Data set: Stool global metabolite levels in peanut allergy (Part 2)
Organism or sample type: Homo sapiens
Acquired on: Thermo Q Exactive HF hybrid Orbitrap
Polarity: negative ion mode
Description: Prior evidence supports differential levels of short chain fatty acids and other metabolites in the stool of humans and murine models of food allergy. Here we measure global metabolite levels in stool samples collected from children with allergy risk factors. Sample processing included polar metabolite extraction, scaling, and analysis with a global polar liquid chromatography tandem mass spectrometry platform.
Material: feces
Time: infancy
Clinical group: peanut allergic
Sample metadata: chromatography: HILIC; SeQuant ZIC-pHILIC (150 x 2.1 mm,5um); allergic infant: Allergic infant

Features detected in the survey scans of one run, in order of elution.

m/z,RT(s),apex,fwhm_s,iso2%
159.0731,437,1.3e5,12,-
134.0532,438,3.7e5,13,-
144.9747,438,2.2e5,30,-
129.0164,438,1.9e5,35,-
89.0841,442,1.8e5,12,-
86.3650,443,2.5e5,12,-
121.7874,443,1.1e5,19,-
184.4853,443,1.1e5,16,-
138.5687,443,8.5e4,13,-
147.0285,444,3.4e5,10,-
187.0883,444,1.9e5,21,-
225.0975,444,1.1e5,20,-
77.4710,444,8.0e4,16,-
131.0705,445,3.7e5,5,-
77.9430,445,1.3e5,30,-
147.0294,448,3.3e5,13,-
186.9952,448,2.7e5,22,-
143.0343,448,2.5e5,13,-
77.9468,448,2.2e5,10,-
159.0745,448,2.1e5,12,-
70.7002,448,1.3e5,12,-
115.0195,448,1.1e5,13,-
351.1119,448,8.8e4,9,-
74.2819,448,8.6e4,21,-
77.5112,448,7.3e4,21,-
190.0712,450,3.1e5,8,-
88.9637,450,2.9e5,15,-
89.0839,450,2.6e5,5,-
88.9778,450,2.0e5,24,-
779.3932,450,1.3e5,9,-
70.6983,450,1.2e5,30,-
159.0714,450,1.0e5,30,-
244.1300,451,3.2e5,16,-
107.8840,451,2.7e5,11,-
194.0452,451,2.6e5,16,-
121.7912,451,1.5e5,13,-
150.0410,453,2.6e5,8,-
70.6964,453,1.0e5,38,-
77.7614,453,7.9e4,19,-
88.7613,454,3.6e5,11,-
89.2863,454,3.5e5,7,-
77.9457,454,2.7e5,7,-
89.0458,454,2.5e5,15,-
131.0895,454,1.5e5,8,-
146.0452,457,2.7e5,8,-
107.8814,457,2.2e5,15,-
174.0762,457,1.5e5,9,-
77.7835,457,1.5e5,21,-
77.9441,457,1.4e5,17,-
77.8062,457,1.3e5,21,-
413.2046,457,1.2e5,11,-
77.7722,457,1.2e5,24,-
77.8288,457,1.0e5,26,-
131.0896,459,3.2e5,15,-
121.7823,459,1.0e5,11,-
243.1232,460,3.2e5,11,-
285.0439,460,3.1e5,8,-
77.0202,460,1.1e5,11,-
159.0633,460,9.5e4,7,-
219.0769,462,2.3e5,14,-
77.8403,462,1.2e5,23,-
137.1035,464,3.2e5,7,-
265.0189,464,2.6e5,10,-
172.0605,464,2.5e5,15,-
274.1405,466,3.8e5,13,-
279.0849,466,3.4e5,12,-
203.0179,466,2.6e5,8,-
201.0873,466,2.2e5,10,-
304.1222,466,2.1e5,13,-
385.0624,466,2.0e5,6,-
399.1271,466,1.6e5,10,-
129.0549,466,9.5e4,6,-
196.0723,466,5.9e4,6,-
269.0601,467,3.6e5,11,-
143.0343,467,2.8e5,11,-
137.1037,467,2.6e5,11,-
209.0484,467,2.5e5,10,-
156.0659,467,2.4e5,6,-
197.0672,467,2.1e5,16,-
225.0876,467,1.8e5,8,-
301.1403,467,1.6e5,10,-
138.0298,467,1.3e5,10,-
101.0232,467,1.3e5,5,-
205.0706,467,1.1e5,5,-
279.0717,469,3.6e5,9,-
157.1225,469,2.3e5,25,-
173.0449,469,1.8e5,6,-
196.0467,469,1.3e5,6,-
354.0906,469,1.1e5,15,-
237.0878,469,1.1e5,6,-
131.0706,470,2.7e5,14,-
121.0287,470,2.3e5,9,-
251.0771,470,1.8e5,10,-
115.0752,470,1.6e5,8,-
150.0167,470,1.2e5,6,-
134.0475,470,1.1e5,15,-
283.2639,470,1.0e5,10,-
189.0401,470,8.0e4,9,-
146.0450,472,2.1e5,5,-
143.1066,472,1.5e5,14,-
176.0556,472,1.5e5,10,-
101.0598,472,1.1e5,29,-
86.3677,472,8.5e4,10,-
90.9700,472,7.4e4,26,-
77.9466,472,7.1e4,11,-
490.2419,472,5.7e4,8,-
73.0284,474,3.1e5,16,-
157.1230,474,2.2e5,29,-
130.0499,474,1.7e5,10,-
230.1142,474,1.5e5,20,-
166.0533,475,3.3e5,10,-
123.9879,475,2.7e5,13,-
149.0449,475,1.7e5,13,-
146.0531,475,1.4e5,10,-
319.0786,475,1.3e5,7,-
77.9447,475,5.0e4,10,-
248.0384,477,2.2e5,12,-
255.2327,477,1.5e5,20,-
256.0673,477,1.4e5,13,-
226.1177,477,9.7e4,12,-
163.7135,477,7.2e4,15,-
166.0681,479,3.6e5,17,-
176.0397,479,3.5e5,20,-
137.0236,479,3.4e5,15,-
103.0391,479,3.1e5,21,-
339.1673,479,2.3e5,18,-
116.0705,479,1.4e5,29,-
84.2169,479,5.8e4,14,-
77.0064,479,5.2e4,20,-
77.0772,479,4.9e4,15,-
77.0900,479,4.8e4,15,-
357.1401,480,2.0e5,23,-
351.0753,480,1.6e5,9,-
110.0350,480,1.6e5,9,-
107.8787,480,8.1e4,12,-
163.3470,480,7.4e4,14,-
121.7864,480,6.7e4,21,-
77.9412,480,5.8e4,13,-
130.0593,482,1.7e5,15,-
111.0192,482,1.6e5,16,-
171.1381,482,1.2e5,34,-
206.0466,482,8.1e4,10,-
107.8740,482,7.3e4,16,-
121.7832,482,6.9e4,13,-
77.8407,482,6.3e4,25,-
86.3615,482,6.0e4,23,-
77.0275,482,5.6e4,22,-
107.8807,482,5.5e4,26,-
77.0545,482,5.4e4,13,-
77.0211,482,5.3e4,25,-
73.8631,482,5.2e4,14,-
84.2100,482,5.0e4,17,-
70.6929,482,4.9e4,20,-
100.9847,484,2.8e5,23,-
162.6061,484,2.1e5,13,-
171.0514,484,1.9e5,15,-
77.9400,484,8.4e4,12,-
107.8753,484,7.8e4,13,-
86.3598,484,7.6e4,15,-
96.2228,484,7.6e4,23,-
351.1406,484,6.5e4,16,-
121.7812,484,6.4e4,15,-
77.0503,484,6.3e4,20,-
76.9991,484,6.2e4,24,-
96.2205,484,5.6e4,13,-
77.9389,484,5.4e4,15,-
71.0127,485,3.6e5,15,-
116.0709,485,2.8e5,15,-
287.1248,485,2.5e5,15,-
91.0390,485,2.5e5,36,-
163.5169,485,2.1e5,13,-
163.0315,485,1.9e5,15,-
99.0442,485,1.7e5,13,-
135.0656,485,1.6e5,15,-
130.1128,485,1.3e5,13,-
442.1926,485,1.3e5,10,-
283.2643,485,1.2e5,8,-
163.0132,485,9.0e4,9,-
193.0713,487,1.9e5,18,-
130.1135,487,1.3e5,20,-
355.1247,487,6.7e4,10,-
330.0804,487,6.2e4,10,-
327.2359,489,2.4e5,20,-
143.0707,489,1.9e5,20,-
157.0502,489,1.6e5,13,-
167.0006,489,1.5e5,5,-
317.0545,489,1.4e5,13,-
112.0505,489,1.2e5,10,-
121.7792,489,5.5e4,14,-
188.0923,489,5.3e4,10,-
82.0287,489,5.2e4,10,-
138.5577,489,4.9e4,9,-
337.1310,490,3.9e5,21,-
91.0276,490,3.1e5,11,-
131.0705,490,2.3e5,18,-
241.1076,490,1.8e5,11,-
135.0442,490,1.7e5,6,-
176.0398,490,1.3e5,11,-
115.0389,490,1.1e5,6,-
292.1038,492,3.6e5,16,-
332.0987,492,1.7e5,9,-
131.0341,492,1.0e5,8,-
233.0662,492,1.0e5,6,-
253.0925,492,9.5e4,6,-
264.0881,492,9.1e4,15,-
107.8770,492,5.3e4,16,-
127.0392,493,2.4e5,21,-
143.1071,493,1.7e5,26,-
310.1145,493,1.5e5,9,-
336.1346,493,1.0e5,8,-
95.9791,493,9.2e4,11,-
171.1389,493,9.0e4,12,-
176.0019,493,7.2e4,9,-
209.0663,493,7.1e4,13,-
77.9436,493,5.5e4,10,-
185.0926,495,2.8e5,44,-
101.0234,495,2.3e5,27,-
144.9749,495,2.2e5,20,-
190.0712,495,1.5e5,11,-
367.1356,495,1.3e5,12,-
115.0756,495,1.3e5,17,-
119.0574,495,1.3e5,11,-
345.1192,495,9.1e4,11,-
290.0931,495,8.6e4,11,-
130.0500,495,8.2e4,12,-
223.0263,495,7.5e4,8,-
148.0757,495,5.4e4,9,-
100.9845,497,3.2e5,20,-
88.0395,497,1.5e5,19,-
96.9687,497,1.1e5,22,-
101.0289,497,1.0e5,14,-
89.0146,497,9.7e4,12,-
99.0075,497,6.4e4,20,-
74.9926,497,4.9e4,12,-
353.1087,498,2.9e5,9,-
173.0562,498,2.2e5,11,-
201.0876,498,1.9e5,60,-
172.0608,498,1.8e5,6,-
289.0600,498,1.5e5,11,-
361.0946,498,1.3e5,12,-
119.0104,498,1.3e5,7,-
225.0642,498,1.2e5,14,-
380.1198,498,1.2e5,18,-
117.0550,498,9.7e4,32,-
414.1617,498,9.3e4,14,-
301.1038,498,8.9e4,9,-
181.0060,498,8.2e4,7,-
93.0447,498,7.1e4,9,-
309.1191,498,6.0e4,11,-
131.0707,500,1.8e5,24,-
129.0186,500,1.4e5,20,-
315.0395,500,1.2e5,9,-
193.0346,500,1.2e5,12,-
216.0984,500,1.0e5,12,-
135.0656,500,1.0e5,25,-
102.0185,500,8.1e4,6,-
174.0161,500,7.7e4,12,-
320.1037,500,7.6e4,18,-
115.0391,500,7.6e4,9,-
92.0204,500,6.7e4,15,-
187.0725,500,6.2e4,7,-
247.0627,500,6.1e4,9,-
88.8243,501,2.3e5,7,-
147.0651,501,2.1e5,6,-
133.0499,501,2.1e5,6,-
89.2231,501,2.1e5,18,-
90.9701,501,1.5e5,27,-
129.0176,501,1.5e5,11,-
126.9044,501,1.1e5,7,-
175.0602,501,9.6e4,17,-
131.0341,501,9.3e4,11,-
143.0344,501,7.1e4,7,-
127.0500,501,4.8e4,17,-
113.0232,503,9.1e4,12,-
173.0566,503,8.0e4,6,-
379.0886,503,7.9e4,9,-
243.9919,503,7.4e4,14,-
126.0190,503,7.3e4,9,-
172.0973,503,7.0e4,14,-
215.8372,503,4.8e4,11,-
123.9012,503,4.8e4,9,-
321.0999,504,2.8e5,15,-
172.0609,504,2.5e5,11,-
341.1086,504,2.2e5,11,-
199.0971,504,1.2e5,25,-
121.0286,504,9.9e4,13,-
389.1567,504,8.4e4,15,-
159.0294,504,7.9e4,7,-
303.0837,504,6.5e4,9,-
249.0071,504,6.1e4,9,-
101.0598,504,5.9e4,15,-
249.0611,504,5.8e4,12,-
239.0589,504,5.5e4,12,-
219.0508,504,5.5e4,10,-
122.0240,504,4.8e4,8,-
167.0342,504,4.8e4,10,-
93.0335,506,1.9e5,25,-
387.1505,506,1.8e5,15,-
183.0517,506,9.1e4,17,-
89.0326,506,8.3e4,12,-
89.0149,506,6.7e4,20,-
80.0107,506,6.6e4,16,-
206.0816,506,6.3e4,13,-
235.1701,506,4.7e4,10,-
217.1077,507,1.3e5,14,-
90.9703,507,1.1e5,7,-
293.1050,507,9.8e4,16,47
197.0813,507,7.5e4,13,-
127.0507,507,6.0e4,9,-
236.0785,509,9.9e4,16,-
129.0548,509,5.8e4,21,-
178.0433,509,5.1e4,12,-
386.1667,510,2.5e5,17,-
131.0342,510,1.6e5,17,-
244.0935,510,1.5e5,19,-
159.0294,510,1.2e5,14,-
223.0819,510,7.8e4,21,-
115.0392,510,7.1e4,16,-
158.0452,510,5.6e4,17,-
211.1083,510,5.3e4,20,-
143.0456,512,3.1e5,13,-
315.0945,512,2.7e5,18,-
150.9913,512,1.4e5,6,-
350.1088,512,9.6e4,16,-
144.0297,512,8.0e4,9,-
286.0780,512,6.1e4,17,-
99.0078,513,1.1e5,20,-
367.1363,513,7.0e4,17,-
146.0766,513,6.5e4,12,-
99.0443,513,5.9e4,11,-
199.1696,513,4.7e4,15,-
144.9748,515,2.3e5,54,-
113.0236,515,1.3e5,15,-
369.1515,515,8.2e4,12,-
172.0612,515,5.0e4,18,-
281.0877,517,1.8e5,18,-
143.1071,517,1.5e5,27,-
298.0793,517,1.4e5,14,-
337.0950,517,1.1e5,15,-
309.0585,517,1.1e5,10,-
235.0082,517,1.1e5,15,-
403.1458,517,8.2e4,14,-
143.0342,517,7.7e4,11,-
397.0596,517,7.3e4,15,-
288.0724,517,6.3e4,15,-
146.0131,517,6.3e4,13,-
113.0348,517,6.2e4,12,-
129.0551,517,6.1e4,26,-
352.1002,517,5.2e4,12,-
401.1496,517,5.1e4,13,-
94.9628,517,4.9e4,49,-
173.0076,518,2.3e5,13,-
152.0226,518,1.7e5,12,-
309.0998,518,1.3e5,15,-
115.0393,518,9.6e4,7,-
357.1034,518,7.6e4,15,-
96.9687,518,7.6e4,45,-
325.0412,518,6.7e4,13,-
98.0238,518,6.2e4,44,-
112.0509,518,6.0e4,20,-
374.1321,518,5.5e4,12,-
150.0483,518,4.8e4,10,-
259.1298,519,2.5e5,13,15
303.0594,519,2.3e5,13,-
302.1067,519,2.3e5,13,-
93.0335,519,2.3e5,31,-
214.0214,519,1.6e5,21,-
87.0441,519,1.2e5,69,-
359.1197,519,6.7e4,12,-
110.0352,519,6.6e4,14,-
294.0654,519,6.5e4,8,-
275.0885,521,2.0e5,21,-
93.0440,521,1.2e5,14,-
300.3491,521,1.1e5,11,-
185.0561,521,1.1e5,21,-
346.1616,521,9.4e4,15,-
343.1243,521,8.8e4,24,-
144.0297,521,6.4e4,22,-
247.1182,521,6.2e4,12,-
400.1457,522,3.1e5,19,-
285.0938,522,2.7e5,23,-
145.0612,522,2.3e5,12,-
187.0970,522,1.9e5,12,-
171.0517,522,1.8e5,10,-
131.0706,522,1.6e5,9,-
175.0243,522,1.6e5,18,-
147.0294,522,1.4e5,15,-
171.0293,522,1.4e5,27,-
159.0772,522,1.2e5,10,-
121.0287,522,1.2e5,13,-
180.0524,522,1.1e5,8,-
351.1099,522,1.1e5,23,-
361.1002,522,1.0e5,11,-
333.0702,522,8.6e4,13,-
147.0849,522,7.5e4,8,-
410.1476,522,6.5e4,14,-
443.2148,522,5.9e4,34,-
341.1213,522,4.9e4,8,-
116.0708,524,3.3e5,8,-
273.1090,524,2.5e5,16,-
